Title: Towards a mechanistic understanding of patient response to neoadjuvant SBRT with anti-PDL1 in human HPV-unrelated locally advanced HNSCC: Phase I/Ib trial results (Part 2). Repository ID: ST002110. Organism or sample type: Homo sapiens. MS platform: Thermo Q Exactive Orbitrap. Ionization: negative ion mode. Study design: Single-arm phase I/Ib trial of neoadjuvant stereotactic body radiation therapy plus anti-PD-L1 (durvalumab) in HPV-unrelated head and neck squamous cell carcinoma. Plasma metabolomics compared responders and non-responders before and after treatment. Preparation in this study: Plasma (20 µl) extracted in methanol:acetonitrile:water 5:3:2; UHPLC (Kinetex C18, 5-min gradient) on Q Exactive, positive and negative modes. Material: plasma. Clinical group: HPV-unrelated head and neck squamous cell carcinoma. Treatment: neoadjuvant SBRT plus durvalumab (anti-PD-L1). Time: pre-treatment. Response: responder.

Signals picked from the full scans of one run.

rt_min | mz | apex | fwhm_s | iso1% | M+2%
0.78 | 173.081 | 4.8e4 | 2 | - | -
0.78 | 666.867 | 2.5e4 | 2 | - | -
0.78 | 440.901 | 2.2e4 | 2 | - | -
0.78 | 362.925 | 1.5e4 | 4 | - | -
0.79 | 422.912 | 2.0e5 | 3 | - | -
0.79 | 339.067 | 1.3e5 | 2 | - | -
0.79 | 278.924 | 7.9e4 | 3 | - | -
0.79 | 436.928 | 6.5e4 | 4 | - | -
0.79 | 530.892 | 5.6e4 | 2 | - | -
0.79 | 361.049 | 4.8e4 | 2 | - | -
0.79 | 346.912 | 4.4e4 | 3 | - | -
0.79 | 229.019 | 4.4e4 | 2 | - | -
0.79 | 407.055 | 4.4e4 | 2 | - | -
0.79 | 480.871 | 4.2e4 | 3 | - | -
0.79 | 304.927 | 4.1e4 | 4 | - | -
0.79 | 598.880 | 3.9e4 | 3 | - | -
0.79 | 544.908 | 3.6e4 | 2 | - | -
0.79 | 382.956 | 3.6e4 | 4 | - | -
0.79 | 197.081 | 3.4e4 | 3 | - | -
0.79 | 210.936 | 3.2e4 | 4 | - | -
0.79 | 360.929 | 3.2e4 | 4 | - | -
0.79 | 724.714 | 3.1e4 | 5 | - | -
0.79 | 612.896 | 3.0e4 | 2 | - | -
0.79 | 372.915 | 2.9e4 | 2 | - | -
0.79 | 414.899 | 2.8e4 | 2 | - | -
0.79 | 364.940 | 2.7e4 | 4 | - | -
0.79 | 596.863 | 2.6e4 | 2 | - | -
0.79 | 348.908 | 2.6e4 | 4 | - | -
0.79 | 416.896 | 2.6e4 | 4 | - | -
0.79 | 792.701 | 2.6e4 | 2 | - | -
0.79 | 201.037 | 2.5e4 | 4 | - | -
0.79 | 142.995 | 2.4e4 | 8 | - | -
0.79 | 382.914 | 2.2e4 | 4 | - | -
0.79 | 438.886 | 2.1e4 | 2 | - | -
0.79 | 429.037 | 2.1e4 | 2 | - | -
0.79 | 328.944 | 2.1e4 | 2 | - | -
0.79 | 346.893 | 1.9e4 | 2 | - | -
0.79 | 386.931 | 1.9e4 | 2 | - | -
0.79 | 350.923 | 1.8e4 | 3 | - | -
0.79 | 147.029 | 1.5e4 | 11 | - | -
0.79 | 494.886 | 1.3e4 | 2 | - | -
0.79 | 145.086 | 1.0e4 | 2 | - | -
0.79 | 368.940 | 8.3e4 | 4 | - | -
0.79 | 462.905 | 7.2e4 | 3 | - | -
0.79 | 344.896 | 6.9e4 | 3 | - | -
0.79 | 235.020 | 5.1e4 | 3 | - | -
0.79 | 412.884 | 4.2e4 | 3 | - | -
0.79 | 293.062 | 3.8e4 | 4 | - | -
0.79 | 370.899 | 3.2e4 | 3 | - | -
0.79 | 384.889 | 2.4e4 | 2 | - | -
0.79 | 296.953 | 2.4e4 | 7 | - | -
0.79 | 452.876 | 2.2e4 | 2 | - | -
0.79 | 568.869 | 1.6e4 | 2 | - | -
0.79 | 316.922 | 1.2e4 | 9 | - | -
0.80 | 326.930 | 2.0e5 | 3 | - | -
0.80 | 300.953 | 1.2e5 | 3 | - | -
0.80 | 394.917 | 1.1e5 | 3 | - | -
0.80 | 460.889 | 5.2e4 | 2 | - | -
0.80 | 302.911 | 4.5e4 | 3 | - | -
0.80 | 528.877 | 4.2e4 | 2 | - | -
0.80 | 476.921 | 3.5e4 | 3 | - | -
0.80 | 382.873 | 2.5e4 | 3 | - | -
0.80 | 410.951 | 2.5e4 | 3 | - | -
0.80 | 278.906 | 2.4e4 | 3 | - | -
0.80 | 176.976 | 1.7e4 | 3 | - | -
0.80 | 215.032 | 1.6e4 | 2 | - | -
0.81 | 232.965 | 1.8e5 | 4 | - | -
0.81 | 164.956 | 1.6e5 | 10 | - | -
0.81 | 324.914 | 1.6e5 | 3 | - | -
0.81 | 166.993 | 1.5e5 | 6 | - | -
0.81 | 208.921 | 1.4e5 | 4 | - | -
0.81 | 276.908 | 1.1e5 | 3 | - | -
0.81 | 272.958 | 1.0e5 | 4 | - | -
0.81 | 115.919 | 1.0e5 | 9 | - | -
0.81 | 340.947 | 9.8e4 | 4 | - | -
0.81 | 162.967 | 8.7e4 | 7 | - | -
0.81 | 392.902 | 8.7e4 | 3 | - | -
0.81 | 248.914 | 7.7e4 | 3 | - | -
0.81 | 270.960 | 7.5e4 | 6 | - | -
0.81 | 92.927 | 7.2e4 | 6 | - | -
0.81 | 128.979 | 7.1e4 | 3 | - | -
0.81 | 234.923 | 6.8e4 | 4 | - | -
0.81 | 99.924 | 5.8e4 | 7 | - | -
0.81 | 364.907 | 5.8e4 | 3 | - | -
0.81 | 142.948 | 5.7e4 | 4 | - | -
0.81 | 408.934 | 5.6e4 | 3 | - | -
0.81 | 160.934 | 5.3e4 | 2 | - | -
0.81 | 342.963 | 4.9e4 | 3 | - | -
0.81 | 314.927 | 4.8e4 | 11 | - | -
0.81 | 186.938 | 4.8e4 | 6 | - | -
0.81 | 210.918 | 4.7e4 | 4 | - | -
0.81 | 232.944 | 4.5e4 | 7 | - | -
0.81 | 316.901 | 4.2e4 | 3 | - | -
0.81 | 197.004 | 4.2e4 | 4 | - | -
0.81 | 94.924 | 4.2e4 | 7 | - | -
0.81 | 280.921 | 4.0e4 | 5 | - | -
0.81 | 432.894 | 3.9e4 | 2 | - | -
0.81 | 314.969 | 3.8e4 | 5 | - | -
0.81 | 206.928 | 3.5e4 | 5 | - | -
0.81 | 246.981 | 3.4e4 | 5 | - | -
0.81 | 282.936 | 3.4e4 | 4 | - | -
0.81 | 144.922 | 3.3e4 | 5 | - | -
0.81 | 294.940 | 3.2e4 | 12 | - | -
0.81 | 129.018 | 3.2e4 | 10 | - | -
0.81 | 274.917 | 3.0e4 | 3 | - | -
0.81 | 290.924 | 2.7e4 | 4 | - | -
0.81 | 171.946 | 2.5e4 | 2 | - | -
0.81 | 500.881 | 2.5e4 | 2 | - | -
0.81 | 446.911 | 2.4e4 | 3 | - | -
0.81 | 450.860 | 2.2e4 | 2 | - | -
0.81 | 340.888 | 2.1e4 | 2 | - | -
0.81 | 318.897 | 2.1e4 | 3 | - | -
0.81 | 498.866 | 2.1e4 | 2 | - | -
0.81 | 168.951 | 1.9e4 | 3 | - | -
0.81 | 144.945 | 1.9e4 | 4 | - | -
0.81 | 342.904 | 1.8e4 | 3 | - | -
0.81 | 331.039 | 1.8e4 | 5 | - | -
0.81 | 388.901 | 1.7e4 | 2 | - | -
0.81 | 244.898 | 1.6e4 | 5 | - | -
0.81 | 246.960 | 1.6e4 | 4 | - | -
0.81 | 315.924 | 1.6e4 | 8 | - | -
0.81 | 148.979 | 1.6e4 | 4 | - | -
0.81 | 352.945 | 1.5e4 | 3 | - | -
0.81 | 238.885 | 1.5e4 | 4 | - | -
0.81 | 330.916 | 1.4e4 | 3 | - | -
0.81 | 200.889 | 1.4e4 | 4 | - | -
0.81 | 88.976 | 1.4e4 | 4 | - | -
0.81 | 266.879 | 1.3e4 | 2 | - | -
0.81 | 272.997 | 1.3e4 | 3 | - | -
0.81 | 284.958 | 1.3e4 | 3 | - | -
0.81 | 296.919 | 1.0e5 | 4 | - | -
0.81 | 274.977 | 9.0e4 | 5 | - | -
0.81 | 362.891 | 4.0e4 | 4 | - | -
0.81 | 214.948 | 2.8e4 | 8 | - | -
0.81 | 314.886 | 2.8e4 | 4 | - | -
0.81 | 430.878 | 2.7e4 | 3 | - | -
0.81 | 250.910 | 2.5e4 | 5 | - | -
0.81 | 406.917 | 1.9e4 | 4 | - | -
0.81 | 332.935 | 1.4e4 | 3 | - | -
0.81 | 354.878 | 1.3e4 | 2 | - | -
0.81 | 552.875 | 1.2e4 | 3 | - | -
0.81 | 448.993 | 1.1e4 | 4 | - | -
0.82 | 256.927 | 1.6e5 | 4 | - | -
0.82 | 230.947 | 9.1e4 | 4 | - | -
0.82 | 220.918 | 3.9e4 | 4 | - | -
0.82 | 226.931 | 3.0e4 | 5 | - | -
0.82 | 310.936 | 2.9e4 | 3 | - | -
0.82 | 338.930 | 2.9e4 | 4 | - | -
0.82 | 206.897 | 2.5e4 | 6 | - | -
0.82 | 230.986 | 2.4e4 | 5 | - | -
0.82 | 380.940 | 2.3e4 | 4 | - | -
0.82 | 332.960 | 2.1e4 | 5 | - | -
0.82 | 402.884 | 2.0e4 | 3 | - | -
0.82 | 198.892 | 1.8e4 | 4 | - | -
0.82 | 244.963 | 1.5e4 | 4 | - | -
0.82 | 288.887 | 1.4e4 | 3 | - | -
0.83 | 228.931 | 1.8e5 | 4 | - | -
0.83 | 188.939 | 1.3e5 | 4 | - | -
0.83 | 234.982 | 1.1e5 | 7 | - | -
0.83 | 180.925 | 1.0e5 | 5 | - | -
0.83 | 204.970 | 9.2e4 | 5 | - | -
0.83 | 150.961 | 8.2e4 | 4 | - | -
0.83 | 294.903 | 6.0e4 | 4 | - | -
0.83 | 74.960 | 6.0e4 | 7 | - | -
0.83 | 122.966 | 6.0e4 | 4 | - | -
0.83 | 286.890 | 3.9e4 | 4 | - | -
0.83 | 246.898 | 3.9e4 | 4 | - | -
0.83 | 166.956 | 3.8e4 | 4 | - | -
0.83 | 270.943 | 3.7e4 | 4 | - | -
0.83 | 248.978 | 3.4e4 | 7 | - | -
0.83 | 118.950 | 3.3e4 | 5 | - | -
0.83 | 182.922 | 3.0e4 | 5 | - | -
0.83 | 144.974 | 3.0e4 | 4 | - | -
0.83 | 222.936 | 2.7e4 | 5 | - | -
0.83 | 164.977 | 2.6e4 | 4 | - | -
0.83 | 154.927 | 2.6e4 | 7 | - | -
0.83 | 272.901 | 2.4e4 | 4 | - | -
0.83 | 76.957 | 2.2e4 | 7 | - | -
0.83 | 252.925 | 2.1e4 | 6 | - | -
0.83 | 222.915 | 2.0e4 | 5 | - | -
0.83 | 244.905 | 2.0e4 | 4 | - | -
0.83 | 224.916 | 1.9e4 | 4 | - | -
0.83 | 178.993 | 1.8e4 | 5 | - | -
0.83 | 178.933 | 1.6e4 | 4 | - | -
0.83 | 262.929 | 1.5e4 | 3 | - | -
0.83 | 216.970 | 1.3e4 | 4 | - | -
0.83 | 248.895 | 1.3e4 | 3 | - | -
0.83 | 264.908 | 1.0e4 | 3 | - | -
0.83 | 290.902 | 9.4e3 | 3 | - | -
0.83 | 354.942 | 8.4e3 | 3 | - | -
0.84 | 100.984 | 1.2e5 | 6 | - | -
0.84 | 268.924 | 5.5e4 | 4 | - | -
0.84 | 334.896 | 5.1e4 | 4 | - | -
0.84 | 168.972 | 3.9e4 | 6 | - | -
0.84 | 134.972 | 2.6e4 | 8 | - | -
0.84 | 352.862 | 2.4e4 | 3 | - | -
0.84 | 247.056 | 1.9e4 | 6 | - | -
0.84 | 158.943 | 1.8e4 | 5 | - | -
0.84 | 204.913 | 1.7e4 | 4 | - | -
0.84 | 200.954 | 1.6e4 | 5 | - | -
